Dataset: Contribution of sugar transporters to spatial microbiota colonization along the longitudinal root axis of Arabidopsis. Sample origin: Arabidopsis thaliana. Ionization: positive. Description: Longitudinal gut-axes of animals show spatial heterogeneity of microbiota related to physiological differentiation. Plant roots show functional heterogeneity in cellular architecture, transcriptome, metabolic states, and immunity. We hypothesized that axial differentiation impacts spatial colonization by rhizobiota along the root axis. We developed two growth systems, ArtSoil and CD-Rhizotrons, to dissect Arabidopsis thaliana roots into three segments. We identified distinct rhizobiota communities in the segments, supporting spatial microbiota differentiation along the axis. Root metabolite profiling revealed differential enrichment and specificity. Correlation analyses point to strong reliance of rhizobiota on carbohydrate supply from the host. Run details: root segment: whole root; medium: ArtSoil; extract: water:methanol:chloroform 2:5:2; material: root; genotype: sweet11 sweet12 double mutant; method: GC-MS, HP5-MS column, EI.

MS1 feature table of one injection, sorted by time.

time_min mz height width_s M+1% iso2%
9.99 158.0 2.6e3 2 - -
9.99 264.9 2.4e3 2 - -
9.99 189.0 1.9e3 2 - -
10.00 254.1 3.2e3 2 - -
10.00 239.0 4.5e3 2 22 15
10.01 146.1 4.2e3 3 - -
10.03 114.1 6.5e3 2 - -
10.03 303.1 2.1e3 2 29 -
10.03 219.1 2.0e3 2 - -
10.03 99.0 1.8e3 5 - -
10.04 145.1 1.2e4 2 - -
10.04 72.1 1.0e4 2 - -
10.04 143.1 5.2e3 2 - -
10.04 128.1 4.8e3 2 - -
10.04 111.1 4.7e3 2 - -
10.04 95.0 1.8e3 2 - -
10.04 169.0 2.0e3 2 - -
10.05 213.0 2.9e3 2 21 -
10.05 174.0 1.7e3 2 - -
10.06 139.0 3.0e3 2 - -
10.06 224.0 1.7e3 1 - -
10.06 181.0 2.1e3 2 - -
10.06 283.1 1.9e3 2 27 -
10.06 156.0 1.6e3 2 - -
10.07 220.1 1.0e4 1 - -
10.07 154.1 3.1e3 2 - -
10.07 102.0 2.5e3 2 - -
10.08 129.0 6.4e3 2 - -
10.08 159.0 4.0e3 2 - -
10.08 221.0 2.4e3 2 - -
10.08 141.1 3.9e3 2 - -
10.08 97.0 2.3e3 2 - -
10.08 61.0 2.1e3 2 - -
10.08 83.0 1.9e3 2 - -
10.08 104.0 3.3e3 2 - -
10.08 125.0 1.7e3 2 - -
10.09 160.0 1.5e3 2 - -
10.09 217.0 2.1e3 2 - -
10.13 97.0 2.0e3 2 - -
10.14 71.1 4.0e3 4 - -
10.14 141.0 1.8e3 2 - -
10.14 143.0 3.2e3 2 - -
10.14 88.0 1.6e3 3 - -
10.14 103.0 6.2e3 2 - -
10.15 219.1 4.0e3 1 - -
10.15 229.0 1.6e3 2 24 -
10.15 85.1 3.4e3 4 - -
10.17 114.1 4.8e3 2 - -
10.20 373.1 1.3e4 2 31 21
10.21 140.0 1.6e3 2 - -
10.21 119.0 1.6e3 2 - -
10.22 118.0 3.6e3 2 - -
10.22 70.0 3.0e3 2 - -
10.22 245.0 9.4e3 2 21 11
10.22 234.1 4.9e3 2 23 14
10.22 100.0 4.0e3 2 - -
10.22 146.1 3.8e3 2 - -
10.22 144.0 3.3e3 2 - -
10.22 202.0 3.3e3 2 - -
10.22 220.1 3.2e3 2 - -
10.22 159.1 3.0e3 1 - -
10.22 129.1 2.9e3 3 - -
10.22 262.1 2.4e3 2 26 22
10.22 60.9 1.9e3 2 - -
10.22 128.0 2.1e3 2 - -
10.22 171.9 1.8e3 1 - -
10.24 102.0 4.0e3 2 - -
10.24 125.0 2.2e3 2 - -
10.25 218.0 3.0e3 2 23 -
10.27 217.0 1.7e3 3 - -
10.27 228.1 3.8e3 2 - -
10.29 248.1 9.2e3 1 23 12
10.29 189.0 2.1e3 2 - -
10.29 174.1 8.6e3 2 22 14
10.29 290.1 3.1e3 2 - -
10.29 86.0 2.0e3 2 - -
10.32 257.0 1.8e3 2 - -
10.33 129.1 2.2e3 2 - -
10.33 185.0 1.9e3 3 - -
10.36 182.0 1.7e3 1 - -
10.37 142.0 2.1e3 2 - -
10.37 350.1 1.8e3 2 32 -
10.39 129.1 3.1e3 2 - -
10.40 205.0 2.4e3 2 25 -
10.40 201.0 2.6e3 2 - -
10.44 257.0 3.7e3 2 - -
10.45 142.0 3.7e3 2 - -
10.46 85.1 3.6e3 2 - -
10.46 258.0 2.1e3 2 - -
10.50 156.0 1.6e3 3 - -
10.51 185.0 1.8e3 4 - -
10.51 117.0 8.4e3 2 - -
10.51 132.0 4.0e3 2 - -
10.51 129.0 3.2e3 2 - -
10.51 145.0 1.6e3 2 - -
10.52 229.1 1.0e4 2 24 12
10.52 83.0 1.9e3 2 - -
10.54 218.1 5.2e3 2 27 15
10.54 142.0 3.9e3 2 - -
10.55 71.1 5.6e3 3 - -
10.55 99.0 2.1e3 3 - -
10.56 85.1 4.6e3 4 - -
10.56 113.0 1.7e3 5 - -
10.57 224.0 9.7e3 2 18 9
10.57 283.1 5.8e3 2 31 12
10.57 337.1 3.7e3 2 31 9
10.57 70.0 2.7e3 4 - -
10.57 352.1 2.5e3 1 38 11
10.57 171.0 2.2e3 2 - -
10.57 195.0 2.0e3 2 17 -
10.57 82.0 1.9e3 2 - -
10.58 83.1 2.2e3 2 - -
10.58 83.0 1.8e3 3 - -
10.58 129.0 6.1e3 2 - -
10.58 157.0 4.1e3 2 18 -
10.58 111.0 2.0e3 2 - -
10.60 252.0 2.7e3 2 - -
10.60 128.0 4.1e3 2 - -
10.60 98.0 1.7e3 2 - -
10.60 209.0 3.1e3 3 - -
10.60 115.0 2.6e3 2 - -
10.60 141.0 2.4e3 2 - -
10.61 243.1 2.6e3 2 - -
10.62 146.1 2.8e3 1 - -
10.63 187.0 2.3e3 1 - -
10.64 350.1 4.6e3 2 39 22
10.66 142.0 2.1e3 2 - -
10.66 144.0 1.8e3 2 - -
10.70 141.0 1.5e3 2 - -
10.72 255.1 5.6e3 2 28 27
10.77 173.1 5.9e3 2 - -
10.77 191.0 4.2e3 2 - -
10.77 144.0 1.8e3 2 - -
10.77 103.0 9.0e3 2 15 20
10.77 172.0 4.6e3 2 - -
10.77 262.1 2.0e3 2 - -
10.77 89.0 2.0e3 2 - -
10.77 128.0 1.9e3 2 - -
10.77 365.1 1.5e3 2 30 19
10.77 202.0 1.5e3 2 - -
10.78 257.0 1.9e3 1 19 -
10.78 326.9 1.6e3 2 35 27
10.78 139.0 5.3e3 2 - -
10.78 229.1 4.5e3 2 - -
10.79 179.0 5.9e3 2 22 10
10.79 136.0 2.1e3 2 - -
10.79 211.0 5.9e3 2 20 -
10.79 253.0 2.1e3 2 25 -
10.82 337.1 2.5e3 1 30 13
10.82 142.0 5.4e3 2 - -
10.82 206.1 4.4e3 2 - -
10.82 352.1 2.0e3 2 35 -
10.83 283.1 3.1e3 2 31 13
10.83 243.0 1.8e3 2 - -
10.83 100.0 2.8e3 2 - -
10.87 103.0 7.4e3 2 - -
10.87 173.0 5.6e3 2 21 -
10.87 172.0 3.4e3 2 - -
10.88 262.1 5.5e3 2 - -
10.88 89.0 2.0e3 2 - -
10.88 144.0 1.6e3 2 - -
10.89 324.9 1.9e3 2 - -
10.89 327.9 4.5e3 2 - -
10.89 326.9 1.2e4 2 - -
10.89 415.1 1.0e4 2 44 28
10.89 341.0 8.0e3 2 32 22
10.89 503.2 7.4e3 2 53 -
10.89 399.0 5.1e3 2 35 29
10.89 505.1 3.5e3 1 36 15
10.89 328.9 2.9e3 2 26 21
10.90 382.9 1.6e3 2 - -
10.90 271.0 6.6e3 1 26 14
10.91 98.0 3.3e3 2 - -
10.91 200.0 1.7e3 2 - -
10.91 71.1 9.6e3 2 - -
10.91 85.1 7.4e3 3 - -
10.91 70.0 3.2e3 3 - -
10.91 113.1 2.9e3 3 - -
10.91 155.1 2.3e3 3 - -
10.91 83.0 1.6e3 4 - -
10.92 99.0 4.0e3 3 - -
10.92 151.0 2.1e3 2 - -
10.92 72.1 9.9e3 2 - -
10.92 305.1 5.5e3 2 - -
10.92 135.0 4.9e3 2 - -
10.92 203.0 3.7e3 2 - -
10.92 116.0 3.5e3 2 - -
10.92 102.0 3.1e3 2 - -
10.92 204.0 2.3e3 2 - -
10.92 205.0 1.7e3 2 - -
10.93 263.1 1.4e4 2 30 -
10.93 171.0 1.4e4 2 16 21
10.93 306.1 1.1e4 2 - -
10.93 221.1 8.7e3 2 - -
10.93 319.1 8.7e3 2 32 15
10.93 143.0 8.5e3 2 18 23
10.93 132.0 3.2e3 2 - -
10.93 115.0 2.8e3 2 - -
10.93 222.1 2.7e3 2 - -
10.93 105.0 2.5e3 2 - -
10.93 61.0 2.0e3 3 - -
10.93 260.0 1.9e3 2 - -
10.93 223.0 1.7e3 2 - -
10.93 163.1 4.2e3 2 - -
10.93 129.0 3.9e3 4 - -
10.95 84.0 2.6e3 4 - -
10.95 209.0 2.6e3 4 - -
10.96 243.1 1.9e3 2 - -
10.99 97.0 4.4e3 3 - -
10.99 99.1 4.0e3 3 - -
10.99 85.0 2.8e3 3 - -
11.00 123.0 2.3e3 2 - -
11.00 109.0 2.1e3 2 - -
11.00 81.0 1.9e3 3 - -
11.02 86.0 2.3e3 4 - -
11.02 174.1 1.5e4 2 22 13
11.02 101.0 6.0e3 2 - -
11.02 146.0 3.4e3 2 - -
11.02 200.1 1.7e3 2 - -
11.03 103.0 7.8e3 2 - -
11.03 128.0 7.2e3 2 - -
11.03 161.1 6.8e3 2 20 12
11.03 145.1 2.5e3 2 - -
11.03 89.0 1.8e3 3 - -
11.03 243.1 1.4e4 2 24 11
11.03 115.0 1.2e4 2 - -
11.03 100.0 1.0e4 2 - -
11.03 88.0 3.0e3 2 - -
11.03 102.0 2.2e3 2 - -
11.03 201.0 1.9e3 2 - -
11.03 111.0 2.2e3 2 - -
11.03 141.0 1.6e3 2 - -
11.04 227.1 2.0e3 3 - -
11.06 341.0 2.6e3 2 37 -
11.06 221.0 5.5e3 2 27 18
11.06 355.0 1.8e3 2 - -
11.10 93.0 2.0e3 2 - -
11.11 121.1 4.9e3 2 - -
11.11 71.0 4.5e3 2 - -
11.11 82.1 2.4e3 2 - -
11.11 129.0 1.3e4 2 - -
11.11 229.1 1.1e4 2 25 -
11.11 109.1 9.4e3 2 - -
11.11 72.1 7.5e3 2 - -
11.11 132.0 7.1e3 2 - -
11.11 201.1 5.9e3 2 19 10
11.11 70.1 5.0e3 2 - -
11.11 95.0 4.8e3 2 - -
11.11 87.0 4.3e3 2 - -
11.11 185.1 3.4e3 2 - -
11.11 61.0 3.0e3 2 - -
11.11 172.0 2.9e3 2 - -
11.11 81.0 2.8e3 2 - -
11.11 137.0 2.5e3 2 - -
11.11 171.0 2.5e3 2 - -
11.11 101.0 2.5e3 2 - -
11.11 88.0 1.6e3 3 - -
11.11 96.1 7.6e3 2 - -
11.11 113.1 6.7e3 2 16 -
11.11 173.0 5.7e3 2 - -
11.11 214.1 5.6e3 2 - -
11.11 116.0 3.9e3 2 - -
11.11 115.0 2.7e3 5 - -
11.11 227.1 1.8e3 2 - -
11.11 228.1 1.8e3 2 - -
11.12 89.0 2.2e3 3 - -
11.13 191.0 8.5e3 2 21 -
11.13 244.1 1.7e3 2 - -
11.14 175.0 2.5e3 2 - -
11.14 102.0 1.8e3 2 - -
11.15 174.1 1.0e4 2 - -
11.15 142.1 4.1e3 2 - -
11.16 267.0 3.5e3 2 - -
11.16 369.1 3.0e3 2 25 16
11.16 349.1 2.8e3 2 19 -
11.17 205.0 2.0e3 2 - -
11.18 355.0 2.6e3 2 37 -
11.18 341.0 3.3e3 2 - -
11.18 221.1 7.5e3 2 22 -
11.18 517.1 1.6e3 2 - -
11.23 250.1 2.5e3 2 24 -
11.23 128.1 1.4e4 2 - -
11.23 293.1 5.2e3 2 - -
11.23 61.0 4.0e3 5 - -
11.23 348.1 2.9e3 1 - -
11.23 317.0 1.5e3 2 - -
11.24 223.0 1.6e3 2 - -
11.24 118.0 4.1e3 2 - -
11.24 294.1 1.9e3 2 - -
11.24 171.0 1.9e3 2 - -
11.25 292.1 1.2e4 2 - -
11.25 189.1 1.2e4 2 - -
11.25 334.1 1.1e4 2 29 15
11.25 163.1 8.4e3 2 - -
11.25 142.1 7.9e3 2 - -
11.25 70.0 7.6e3 2 - -
11.25 190.1 6.8e3 2 - -
11.25 132.0 6.6e3 3 - -
11.25 103.0 6.6e3 4 - -
11.25 115.0 6.1e3 2 - -
11.25 172.0 6.1e3 2 - -
11.25 349.2 6.1e3 2 - -
11.25 245.0 5.7e3 2 - -
11.25 244.0 5.3e3 2 - -
11.25 119.0 4.4e3 2 17 -
11.25 143.0 4.1e3 2 - -
11.25 205.0 4.0e3 2 - -
11.25 116.0 3.8e3 3 - -
11.25 160.0 3.7e3 2 - -
11.25 144.0 3.4e3 2 - -
11.25 191.0 3.2e3 3 - -
11.25 99.1 3.0e3 3 - -
11.25 350.1 2.4e3 2 - -
11.25 246.0 2.4e3 2 - -
11.25 236.0 2.3e3 2 - -
11.25 262.1 2.0e3 2 - -
11.25 164.0 2.0e3 2 - -
11.25 206.0 1.7e3 2 - -
11.25 72.1 1.1e4 3 - -
11.25 221.1 4.3e3 2 - -
11.25 114.0 2.9e3 4 - -
11.25 98.0 2.7e3 3 - -
11.26 129.0 4.8e3 5 - -
11.26 215.0 1.9e3 3 - -
11.26 86.0 4.7e3 3 - -
11.26 141.0 2.8e3 3 - -
11.26 121.5 1.1e4 2 - -
11.26 214.0 5.0e3 2 - -
11.26 273.1 3.3e3 2 - -
11.26 229.1 1.7e3 2 - -
11.27 140.0 9.2e3 2 - -
11.27 154.0 5.7e3 2 - -
11.27 112.0 3.3e3 2 - -
11.27 93.5 3.2e3 2 - -
11.27 228.1 4.3e3 2 - -
11.27 67.0 2.9e3 3 - -
11.27 113.0 2.6e3 4 - -
11.27 83.0 2.8e3 4 - -
11.28 159.0 3.6e3 3 - -
11.28 237.1 3.0e3 2 - -
11.28 170.0 1.8e3 3 - -
11.28 276.1 9.0e3 2 23 11
11.28 248.0 2.9e3 2 25 -
11.28 173.0 2.8e3 2 - -
11.28 283.1 2.0e3 2 31 18
11.28 254.1 1.8e3 2 - -
11.28 186.0 9.9e3 2 16 -
11.28 201.0 2.5e3 2 - -
11.29 297.1 2.0e3 2 30 -
11.29 198.0 1.6e3 2 - -
11.29 224.0 1.6e3 2 - -
11.32 102.0 2.1e3 2 - -
11.32 218.0 1.9e3 2 - -
11.32 219.0 3.5e3 2 - -
11.32 87.0 2.6e3 2 - -
11.33 86.0 1.4e4 2 - -
11.33 143.0 1.0e4 2 - -
11.33 100.0 1.0e4 2 - -
11.33 172.1 8.9e3 2 - -
11.33 142.0 8.1e3 2 - -
11.33 146.1 5.1e3 2 - -
11.33 144.9 4.1e3 2 - -
11.33 144.2 3.9e3 2 - -
11.33 114.0 2.5e3 2 - -
11.33 246.1 1.1e4 2 29 -
11.33 216.1 1.1e4 2 - -
11.33 217.1 3.4e3 2 - -
11.33 214.1 3.1e3 2 - -
11.33 221.0 2.6e3 2 - -
11.33 68.0 2.3e3 2 - -
11.34 71.1 4.1e3 4 - -
11.36 299.0 2.7e3 2 28 14
11.38 144.0 4.5e3 2 - -
11.38 216.1 7.0e3 2 - -
11.38 116.0 3.2e3 2 - -
11.39 83.1 1.4e4 2 - -
11.39 115.1 1.0e4 2 - -
11.39 143.0 1.0e4 2 - -
11.39 139.1 8.9e3 2 15 26
11.39 132.0 6.8e3 2 - -
11.39 215.1 4.6e3 2 - -
11.39 217.1 4.5e3 2 - -
11.39 96.0 4.1e3 2 - -
11.39 95.1 3.5e3 2 - -
11.39 252.0 3.3e3 2 - -
11.39 201.1 3.2e3 2 - -
11.39 87.0 2.8e3 3 - -
11.39 145.0 1.8e3 2 - -
11.39 213.1 1.4e4 2 20 -
11.39 111.1 1.2e4 2 15 28
11.39 109.1 8.0e3 2 - -
11.39 129.0 3.7e3 2 - -
11.39 185.0 2.1e3 4 - -
11.39 121.0 1.7e3 2 - -
11.39 211.0 1.6e3 3 - -
11.39 228.1 2.0e3 2 - -
11.39 257.1 1.7e3 5 - -
11.40 100.0 4.2e3 3 - -
11.40 172.0 1.8e3 2 - -
11.40 171.1 6.5e3 2 - -
